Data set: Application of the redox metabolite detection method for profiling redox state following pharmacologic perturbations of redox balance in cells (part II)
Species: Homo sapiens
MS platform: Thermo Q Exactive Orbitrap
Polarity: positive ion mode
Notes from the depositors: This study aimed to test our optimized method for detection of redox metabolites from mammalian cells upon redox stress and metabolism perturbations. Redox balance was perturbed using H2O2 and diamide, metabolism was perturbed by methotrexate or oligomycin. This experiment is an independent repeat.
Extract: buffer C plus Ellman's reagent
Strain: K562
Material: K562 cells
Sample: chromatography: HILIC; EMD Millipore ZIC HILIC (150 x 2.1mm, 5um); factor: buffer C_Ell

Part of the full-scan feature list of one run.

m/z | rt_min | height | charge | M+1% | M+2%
576.409 | 5.37 | 1.5e5 | - | - | -
201.123 | 5.37 | 1.4e5 | - | - | -
444.270 | 5.37 | 1.3e5 | - | - | -
198.127 | 5.37 | 1.3e5 | - | - | -
358.197 | 5.37 | 1.3e5 | - | - | -
784.582 | 5.37 | 1.3e5 | - | - | -
236.124 | 5.37 | 1.3e5 | - | - | -
177.113 | 5.37 | 1.2e5 | - | - | -
138.122 | 5.37 | 1.1e5 | - | - | -
86.093 | 5.37 | 1.1e5 | - | - | -
815.632 | 5.37 | 1.0e5 | - | - | -
808.581 | 5.37 | 9.7e4 | - | - | -
184.073 | 5.37 | 9.5e4 | - | - | -
438.378 | 5.37 | 9.5e4 | - | - | -
174.055 | 5.37 | 9.2e4 | - | - | -
426.304 | 5.37 | 8.3e4 | - | - | -
432.237 | 5.37 | 8.2e4 | - | - | -
92.989 | 5.37 | 6.8e4 | - | - | -
202.180 | 5.41 | 7.6e5 | 1 | 15 | -
332.330 | 5.41 | 3.1e5 | 1 | 26 | -
177.127 | 5.41 | 2.3e5 | - | - | -
858.894 | 5.41 | 2.1e5 | - | - | -
554.335 | 5.41 | 1.7e5 | - | - | -
360.362 | 5.41 | 1.5e5 | - | - | -
208.063 | 5.41 | 1.4e5 | - | - | -
132.113 | 5.41 | 1.3e5 | - | - | -
252.101 | 5.41 | 1.2e5 | - | - | -
664.460 | 5.41 | 1.1e5 | - | - | -
820.915 | 5.41 | 1.1e5 | - | - | -
142.086 | 5.41 | 1.1e5 | - | - | -
514.311 | 5.41 | 9.8e4 | - | - | -
450.933 | 5.41 | 9.7e4 | - | - | -
444.331 | 5.41 | 9.6e4 | - | - | -
228.123 | 5.41 | 9.1e4 | - | - | -
260.100 | 5.41 | 8.7e4 | - | - | -
482.404 | 5.41 | 8.4e4 | - | - | -
120.055 | 5.41 | 7.6e4 | - | - | -
191.110 | 5.41 | 7.5e4 | - | - | -
368.424 | 5.41 | 7.2e4 | - | - | -
362.085 | 5.41 | 7.1e4 | - | - | -
86.098 | 5.44 | 3.7e5 | - | - | -
86.100 | 5.44 | 2.4e5 | - | - | -
242.077 | 5.44 | 2.2e5 | - | - | -
320.133 | 5.44 | 1.7e5 | - | - | -
110.035 | 5.44 | 1.6e5 | - | - | -
269.124 | 5.44 | 1.6e5 | - | - | -
298.096 | 5.44 | 1.3e5 | - | - | -
294.054 | 5.44 | 1.2e5 | - | - | -
653.103 | 5.44 | 1.1e5 | - | - | -
205.086 | 5.44 | 1.1e5 | - | - | -
772.968 | 5.44 | 1.0e5 | - | - | -
222.095 | 5.44 | 6.9e4 | - | - | -
456.916 | 5.44 | 6.6e4 | - | - | -
239.148 | 5.48 | 2.8e5 | - | - | -
121.072 | 5.48 | 2.8e5 | - | - | -
281.085 | 5.48 | 1.5e5 | - | - | -
204.106 | 5.48 | 1.4e5 | - | - | -
172.152 | 5.48 | 1.0e5 | - | - | -
155.081 | 5.51 | 9.0e5 | 1 | 8 | -
339.263 | 5.51 | 7.2e5 | - | - | -
428.274 | 5.51 | 2.2e5 | - | - | -
204.199 | 5.51 | 1.4e5 | - | - | -
204.087 | 5.51 | 1.2e5 | - | - | -
464.373 | 5.51 | 1.2e5 | - | - | -
227.086 | 5.51 | 9.1e4 | - | - | -
460.269 | 5.51 | 8.6e4 | - | - | -
344.227 | 5.51 | 6.8e4 | - | - | -
164.070 | 5.51 | 6.5e4 | - | - | -
283.174 | 5.51 | 5.9e4 | - | - | -
121.039 | 5.51 | 5.2e4 | - | - | -
204.115 | 5.55 | 8.9e5 | - | - | -
284.196 | 5.55 | 8.3e5 | - | - | -
76.076 | 5.55 | 3.3e5 | - | - | -
216.098 | 5.55 | 1.6e5 | - | - | -
125.071 | 5.55 | 1.5e5 | - | - | -
436.341 | 5.55 | 1.1e5 | - | - | -
89.060 | 5.55 | 6.5e4 | - | - | -
168.011 | 5.55 | 5.9e4 | - | - | -
708.511 | 5.55 | 5.8e4 | - | - | -
266.088 | 5.58 | 5.3e5 | - | - | -
202.118 | 5.58 | 4.3e5 | - | - | -
85.028 | 5.58 | 3.8e5 | - | - | -
358.233 | 5.58 | 1.3e5 | - | - | -
123.040 | 5.58 | 1.1e5 | - | - | -
560.469 | 5.58 | 1.0e5 | - | - | -
372.065 | 5.58 | 8.8e4 | - | - | -
172.133 | 5.58 | 8.5e4 | - | - | -
102.091 | 5.58 | 8.4e4 | - | - | -
304.247 | 5.58 | 8.2e4 | - | - | -
265.179 | 5.58 | 6.5e4 | - | - | -
226.159 | 5.58 | 5.0e4 | - | - | -
284.098 | 5.62 | 4.8e5 | - | - | -
145.049 | 5.62 | 4.8e5 | - | - | -
300.120 | 5.62 | 2.9e5 | - | - | -
128.045 | 5.62 | 9.0e4 | - | - | -
383.399 | 5.62 | 8.8e4 | - | - | -
374.062 | 5.62 | 8.7e4 | - | - | -
214.126 | 5.62 | 6.8e4 | - | - | -
474.378 | 5.62 | 6.0e4 | - | - | -
116.070 | 5.66 | 4.7e5 | - | - | -
172.169 | 5.66 | 1.1e5 | - | - | -
328.011 | 5.66 | 1.1e5 | - | - | -
144.138 | 5.66 | 8.3e4 | - | - | -
184.058 | 5.66 | 8.0e4 | - | - | -
538.162 | 5.66 | 6.5e4 | - | - | -
774.633 | 5.66 | 6.4e4 | - | - | -
400.243 | 5.66 | 6.2e4 | - | - | -
160.097 | 5.69 | 3.4e5 | - | - | -
177.058 | 5.69 | 1.6e5 | - | - | -
337.111 | 5.69 | 1.5e5 | - | - | -
159.117 | 5.69 | 1.2e5 | - | - | -
100.112 | 5.69 | 1.2e5 | - | - | -
204.086 | 5.69 | 9.5e4 | - | - | -
198.128 | 5.69 | 8.6e4 | - | - | -
664.461 | 5.69 | 8.6e4 | - | - | -
859.898 | 5.69 | 7.6e4 | - | - | -
168.090 | 5.69 | 7.1e4 | - | - | -
225.196 | 5.69 | 5.8e4 | - | - | -
132.107 | 5.73 | 8.6e5 | - | - | -
425.300 | 5.73 | 3.0e5 | - | - | -
106.086 | 5.73 | 1.8e5 | - | - | -
350.181 | 5.73 | 1.3e5 | - | - | -
332.144 | 5.73 | 1.2e5 | - | - | -
178.122 | 5.73 | 1.0e5 | - | - | -
142.086 | 5.73 | 9.5e4 | - | - | -
774.598 | 5.73 | 7.2e4 | - | - | -
98.984 | 5.73 | 6.8e4 | - | - | -
73.065 | 5.73 | 6.6e4 | - | - | -
440.942 | 5.76 | 8.4e5 | 1 | 15 | -
370.233 | 5.76 | 8.1e5 | 1 | 23 | -
194.084 | 5.76 | 7.3e5 | - | - | -
92.110 | 5.76 | 7.3e5 | - | - | -
228.097 | 5.76 | 5.8e5 | - | - | -
133.099 | 5.76 | 5.6e5 | - | - | -
408.970 | 5.76 | 2.8e5 | - | - | -
244.190 | 5.76 | 2.0e5 | - | - | -
115.075 | 5.76 | 2.0e5 | - | - | -
416.259 | 5.76 | 1.9e5 | - | - | -
236.124 | 5.76 | 1.8e5 | - | - | -
136.021 | 5.76 | 1.5e5 | - | - | -
119.085 | 5.76 | 1.5e5 | - | - | -
813.681 | 5.76 | 1.3e5 | - | - | -
193.154 | 5.76 | 1.2e5 | - | - | -
84.081 | 5.76 | 1.1e5 | - | - | -
514.312 | 5.76 | 1.1e5 | - | - | -
203.081 | 5.76 | 1.0e5 | - | - | -
131.089 | 5.76 | 1.0e5 | - | - | -
763.593 | 5.76 | 9.9e4 | - | - | -
168.065 | 5.76 | 7.0e4 | - | - | -
368.424 | 5.76 | 5.8e4 | - | - | -
86.099 | 5.80 | 4.7e5 | - | - | -
176.065 | 5.80 | 4.1e5 | - | - | -
356.279 | 5.80 | 2.8e5 | - | - | -
137.046 | 5.80 | 2.7e5 | - | - | -
128.065 | 5.80 | 2.7e5 | - | - | -
433.330 | 5.80 | 2.4e5 | - | - | -
87.093 | 5.80 | 2.1e5 | - | - | -
462.145 | 5.80 | 1.7e5 | - | - | -
151.096 | 5.80 | 1.6e5 | - | - | -
759.569 | 5.80 | 1.5e5 | - | - | -
358.197 | 5.80 | 1.5e5 | - | - | -
189.087 | 5.80 | 1.4e5 | - | - | -
554.334 | 5.80 | 1.4e5 | - | - | -
132.112 | 5.80 | 1.3e5 | - | - | -
194.102 | 5.80 | 1.2e5 | - | - | -
228.122 | 5.80 | 9.5e4 | - | - | -
745.591 | 5.80 | 8.3e4 | - | - | -
84.508 | 5.80 | 7.9e4 | - | - | -
280.104 | 5.80 | 7.4e4 | - | - | -
187.126 | 5.83 | 2.4e5 | - | - | -
113.107 | 5.83 | 2.0e5 | - | - | -
146.980 | 5.83 | 1.7e5 | - | - | -
321.201 | 5.83 | 1.6e5 | - | - | -
652.029 | 5.83 | 1.6e5 | - | - | -
118.100 | 5.83 | 1.5e5 | - | - | -
432.237 | 5.83 | 1.3e5 | - | - | -
118.262 | 5.83 | 1.3e5 | - | - | -
132.065 | 5.83 | 1.3e5 | - | - | -
117.911 | 5.83 | 1.3e5 | - | - | -
366.186 | 5.83 | 1.2e5 | - | - | -
329.141 | 5.83 | 1.1e5 | - | - | -
128.058 | 5.83 | 1.1e5 | - | - | -
632.968 | 5.83 | 1.0e5 | - | - | -
444.269 | 5.83 | 1.0e5 | - | - | -
630.952 | 5.83 | 1.0e5 | - | - | -
488.357 | 5.83 | 9.5e4 | - | - | -
90.091 | 5.83 | 9.3e4 | - | - | -
560.414 | 5.83 | 7.4e4 | - | - | -
263.075 | 5.87 | 1.9e5 | - | - | -
782.565 | 5.87 | 1.4e5 | - | - | -
252.101 | 5.87 | 1.3e5 | - | - | -
707.539 | 5.87 | 1.2e5 | - | - | -
330.008 | 5.87 | 9.5e4 | - | - | -
243.964 | 5.87 | 8.5e4 | - | - | -
118.080 | 5.91 | 6.2e5 | - | - | -
131.162 | 5.91 | 2.6e5 | - | - | -
118.071 | 5.91 | 1.5e5 | - | - | -
126.066 | 5.91 | 1.4e5 | - | - | -
282.221 | 5.91 | 1.2e5 | - | - | -
252.997 | 5.91 | 1.2e5 | - | - | -
325.142 | 5.91 | 8.9e4 | - | - | -
257.074 | 5.91 | 8.9e4 | - | - | -
222.087 | 5.91 | 7.9e4 | - | - | -
447.346 | 5.91 | 7.0e4 | - | - | -
118.074 | 5.94 | 1.9e5 | - | - | -
176.091 | 5.94 | 1.7e5 | - | - | -
312.111 | 5.94 | 1.3e5 | - | - | -
399.249 | 5.94 | 1.1e5 | - | - | -
358.233 | 5.94 | 1.0e5 | - | - | -
100.112 | 5.94 | 9.8e4 | - | - | -
532.383 | 5.94 | 9.6e4 | - | - | -
121.039 | 5.94 | 7.5e4 | - | - | -
209.153 | 5.94 | 6.5e4 | - | - | -
176.139 | 5.98 | 2.0e5 | - | - | -
340.267 | 5.98 | 1.7e5 | - | - | -
258.108 | 5.98 | 1.6e5 | - | - | -
195.101 | 5.98 | 1.2e5 | - | - | -
298.096 | 5.98 | 9.2e4 | - | - | -
208.169 | 5.98 | 8.7e4 | - | - | -
235.080 | 5.98 | 7.5e4 | - | - | -
256.175 | 5.98 | 7.1e4 | - | - | -
155.106 | 5.98 | 6.8e4 | - | - | -
97.991 | 5.98 | 6.7e4 | - | - | -
174.123 | 6.01 | 9.2e5 | - | - | -
158.081 | 6.01 | 6.3e5 | - | - | -
288.191 | 6.01 | 2.6e5 | - | - | -
150.051 | 6.01 | 2.4e5 | - | - | -
140.068 | 6.01 | 1.4e5 | - | - | -
188.060 | 6.01 | 1.4e5 | - | - | -
456.916 | 6.01 | 1.1e5 | - | - | -
177.113 | 6.01 | 1.1e5 | - | - | -
172.152 | 6.01 | 9.6e4 | - | - | -
620.434 | 6.01 | 9.3e4 | - | - | -
482.404 | 6.01 | 6.6e4 | - | - | -
718.571 | 6.01 | 6.3e4 | - | - | -
135.027 | 6.05 | 3.2e5 | - | - | -
171.028 | 6.05 | 3.2e5 | - | - | -
194.022 | 6.05 | 2.9e5 | - | - | -
90.066 | 6.05 | 2.9e5 | - | - | -
431.383 | 6.05 | 2.0e5 | - | - | -
178.130 | 6.05 | 1.7e5 | - | - | -
645.032 | 6.05 | 1.6e5 | - | - | -
190.077 | 6.05 | 1.4e5 | - | - | -
852.177 | 6.05 | 9.2e4 | - | - | -
438.378 | 6.05 | 8.9e4 | - | - | -
193.133 | 6.05 | 8.7e4 | - | - | -
147.063 | 6.05 | 8.3e4 | - | - | -
417.244 | 6.05 | 8.0e4 | - | - | -
146.081 | 6.05 | 7.4e4 | - | - | -
188.139 | 6.05 | 5.7e4 | - | - | -
150.052 | 6.09 | 3.3e5 | - | - | -
151.058 | 6.09 | 3.1e5 | - | - | -
150.064 | 6.09 | 2.9e5 | - | - | -
337.161 | 6.09 | 2.5e5 | - | - | -
205.086 | 6.09 | 2.3e5 | - | - | -
156.051 | 6.09 | 1.5e5 | - | - | -
188.079 | 6.09 | 1.3e5 | - | - | -
109.063 | 6.09 | 1.2e5 | - | - | -
143.073 | 6.09 | 1.1e5 | - | - | -
166.107 | 6.09 | 1.1e5 | - | - | -
130.065 | 6.09 | 1.0e5 | - | - | -
251.185 | 6.09 | 1.0e5 | - | - | -
189.067 | 6.09 | 1.0e5 | - | - | -
105.037 | 6.09 | 1.0e5 | - | - | -
244.056 | 6.09 | 1.0e5 | - | - | -
227.175 | 6.09 | 9.2e4 | - | - | -
654.950 | 6.09 | 8.0e4 | - | - | -
203.183 | 6.09 | 7.2e4 | - | - | -
117.057 | 6.09 | 7.0e4 | - | - | -
74.060 | 6.09 | 5.6e4 | - | - | -
146.060 | 6.12 | 7.6e5 | - | - | -
160.108 | 6.12 | 6.4e5 | - | - | -
159.091 | 6.12 | 5.7e5 | - | - | -
287.118 | 6.12 | 2.6e5 | - | - | -
132.081 | 6.12 | 2.3e5 | - | - | -
155.068 | 6.12 | 1.8e5 | - | - | -
237.195 | 6.12 | 1.8e5 | - | - | -
215.130 | 6.12 | 1.8e5 | - | - | -
443.228 | 6.12 | 7.1e4 | - | - | -
652.935 | 6.12 | 6.6e4 | - | - | -
409.186 | 6.16 | 8.2e5 | 1 | 24 | -
249.060 | 6.16 | 3.8e5 | - | - | -
144.081 | 6.16 | 3.7e5 | - | - | -
118.065 | 6.16 | 3.3e5 | - | - | -
205.087 | 6.16 | 2.2e5 | - | - | -
170.060 | 6.16 | 2.1e5 | - | - | -
87.026 | 6.16 | 1.9e5 | - | - | -
188.062 | 6.16 | 1.7e5 | - | - | -
158.068 | 6.16 | 1.6e5 | - | - | -
206.094 | 6.16 | 1.6e5 | - | - | -
420.223 | 6.16 | 1.5e5 | - | - | -
238.115 | 6.16 | 1.5e5 | - | - | -
299.118 | 6.16 | 1.4e5 | - | - | -
184.181 | 6.16 | 1.4e5 | - | - | -
210.060 | 6.16 | 1.4e5 | - | - | -
151.055 | 6.16 | 1.3e5 | - | - | -
464.373 | 6.16 | 1.3e5 | - | - | -
198.104 | 6.16 | 1.2e5 | - | - | -
203.139 | 6.16 | 1.2e5 | - | - | -
431.168 | 6.16 | 1.2e5 | - | - | -
388.189 | 6.16 | 9.5e4 | - | - | -
272.112 | 6.16 | 8.0e4 | - | - | -
630.953 | 6.16 | 7.8e4 | - | - | -
759.569 | 6.16 | 7.6e4 | - | - | -
115.054 | 6.16 | 7.3e4 | - | - | -
364.136 | 6.16 | 6.0e4 | - | - | -
120.055 | 6.16 | 5.8e4 | - | - | -
225.196 | 6.16 | 4.9e4 | - | - | -
243.052 | 6.19 | 7.5e5 | - | - | -
168.076 | 6.19 | 5.6e5 | - | - | -
193.094 | 6.19 | 2.0e5 | - | - | -
89.107 | 6.19 | 2.0e5 | - | - | -
174.997 | 6.19 | 1.7e5 | - | - | -
509.217 | 6.19 | 1.4e5 | - | - | -
374.062 | 6.19 | 1.2e5 | - | - | -
583.284 | 6.19 | 9.4e4 | - | - | -
142.050 | 6.19 | 6.5e4 | - | - | -
333.334 | 6.19 | 6.3e4 | - | - | -
150.010 | 6.19 | 6.1e4 | - | - | -
698.385 | 6.19 | 5.8e4 | - | - | -
215.223 | 6.19 | 5.6e4 | - | - | -
147.162 | 6.19 | 5.1e4 | - | - | -
434.334 | 6.19 | 5.0e4 | - | - | -
138.055 | 6.23 | 7.1e5 | - | - | -
178.086 | 6.23 | 4.0e5 | - | - | -
208.118 | 6.23 | 1.3e5 | - | - | -
162.997 | 6.23 | 1.3e5 | - | - | -
185.064 | 6.23 | 8.9e4 | - | - | -
172.169 | 6.23 | 7.5e4 | - | - | -
436.341 | 6.23 | 6.9e4 | - | - | -
236.998 | 6.23 | 6.2e4 | - | - | -
254.089 | 6.23 | 6.1e4 | - | - | -
448.990 | 6.23 | 6.0e4 | - | - | -
209.153 | 6.23 | 5.3e4 | - | - | -
163.075 | 6.23 | 5.2e4 | - | - | -
270.217 | 6.27 | 1.2e5 | - | - | -
234.982 | 6.27 | 1.1e5 | - | - | -
89.060 | 6.27 | 6.4e4 | - | - | -
611.183 | 6.27 | 5.1e4 | - | - | -
282.119 | 6.30 | 1.1e6 | 1 | 16 | -
601.333 | 6.30 | 3.9e5 | 1 | 42 | -
182.190 | 6.30 | 2.2e5 | - | - | -
325.037 | 6.30 | 8.9e4 | - | - | -
150.077 | 6.30 | 6.9e4 | - | - | -
174.013 | 6.34 | 3.6e5 | - | - | -
257.053 | 6.34 | 3.2e5 | - | - | -
184.060 | 6.34 | 2.9e5 | - | - | -
198.087 | 6.34 | 2.3e5 | - | - | -
264.155 | 6.34 | 2.1e5 | - | - | -
199.063 | 6.34 | 1.8e5 | - | - | -
202.071 | 6.34 | 1.6e5 | - | - | -
165.051 | 6.34 | 1.6e5 | - | - | -
186.087 | 6.34 | 1.5e5 | - | - | -
385.255 | 6.34 | 1.2e5 | - | - | -
159.065 | 6.34 | 1.0e5 | - | - | -
383.399 | 6.34 | 9.9e4 | - | - | -
353.119 | 6.34 | 9.6e4 | - | - | -
172.152 | 6.34 | 7.2e4 | - | - | -
124.024 | 6.34 | 7.1e4 | - | - | -
266.074 | 6.34 | 6.9e4 | - | - | -
242.158 | 6.34 | 5.5e4 | - | - | -
185.092 | 6.34 | 5.5e4 | - | - | -
709.195 | 6.37 | 5.8e5 | 1 | 34 | -
170.117 | 6.37 | 4.4e5 | - | - | -
413.141 | 6.37 | 4.0e5 | - | - | -
115.123 | 6.37 | 3.5e5 | - | - | -
130.044 | 6.37 | 3.3e5 | - | - | -
227.102 | 6.37 | 2.2e5 | - | - | -
423.187 | 6.37 | 2.1e5 | - | - | -
181.053 | 6.37 | 2.0e5 | - | - | -
303.056 | 6.37 | 1.2e5 | - | - | -
214.126 | 6.37 | 1.2e5 | - | - | -
145.170 | 6.37 | 1.2e5 | - | - | -
440.267 | 6.37 | 9.0e4 | - | - | -
275.109 | 6.37 | 8.6e4 | - | - | -
193.133 | 6.37 | 7.1e4 | - | - | -
678.243 | 6.37 | 5.7e4 | - | - | -
262.128 | 6.41 | 9.6e5 | - | - | -
397.013 | 6.41 | 9.4e5 | - | - | -
371.192 | 6.41 | 8.1e5 | - | - | -
253.129 | 6.41 | 6.3e5 | - | - | -
102.055 | 6.41 | 6.1e5 | - | - | -
204.043 | 6.41 | 5.3e5 | - | - | -
171.076 | 6.41 | 5.1e5 | - | - | -
245.149 | 6.41 | 4.8e5 | - | - | -
120.065 | 6.41 | 4.3e5 | - | - | -
392.057 | 6.41 | 4.3e5 | - | - | -
375.031 | 6.41 | 3.8e5 | - | - | -
174.076 | 6.41 | 3.7e5 | - | - | -
112.050 | 6.41 | 3.5e5 | - | - | -
230.113 | 6.41 | 3.5e5 | - | - | -
244.092 | 6.41 | 3.5e5 | - | - | -
203.102 | 6.41 | 3.4e5 | - | - | -
131.047 | 6.41 | 3.2e5 | - | - | -
261.120 | 6.41 | 2.4e5 | - | - | -
357.020 | 6.41 | 2.2e5 | - | - | -
72.565 | 6.41 | 2.1e5 | - | - | -
201.123 | 6.41 | 1.5e5 | - | - | -
341.181 | 6.41 | 1.3e5 | - | - | -
90.055 | 6.41 | 1.2e5 | - | - | -
